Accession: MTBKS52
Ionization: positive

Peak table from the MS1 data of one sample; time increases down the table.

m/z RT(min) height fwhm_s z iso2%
130.971 9.72 4.9e1 26 - -
102.098 9.73 6.1e0 7 - -
110.025 9.73 2.6e1 8 - -
457.201 9.73 6.1e0 4 - -
100.016 9.74 9.1e0 6 - -
138.972 9.74 6.1e0 4 - -
275.197 9.75 7.1e0 5 - -
208.939 9.75 6.1e0 6 - -
158.002 9.76 2.6e1 7 - -
258.879 9.76 1.1e1 4 - -
493.253 9.76 6.1e0 6 - -
141.959 9.77 3.4e1 5 - -
111.991 9.77 1.6e1 3 - -
138.985 9.78 7.7e0 3 - -
184.984 9.78 1.8e1 5 - -
144.991 9.78 8.9e0 7 - -
130.969 9.79 4.9e1 6 - -
159.956 9.79 8.6e0 7 - -
186.956 9.80 4.2e1 3 - -
156.965 9.80 7.7e0 4 - -
112.517 9.81 1.0e1 5 - -
112.966 9.81 1.0e1 5 - -
165.987 9.81 1.0e1 4 - -
154.990 9.82 2.5e1 5 - -
102.017 9.83 1.4e1 7 - -
159.964 9.83 9.3e0 7 - -
243.881 9.83 6.1e0 6 - -
244.893 9.83 6.1e0 4 - -
101.075 9.83 5.9e0 7 - -
117.960 9.84 9.1e0 5 - -
100.012 9.84 7.1e0 3 - -
113.971 9.85 4.7e1 5 - -
241.880 9.85 1.8e1 10 - -
171.995 9.85 1.2e1 9 - -
115.966 9.86 2.1e1 4 - -
169.977 9.86 1.7e1 3 - -
143.963 9.87 1.9e1 6 - -
156.964 9.87 8.1e0 3 - -
183.081 9.88 2.7e1 9 - -
115.971 9.88 2.0e1 16 - -
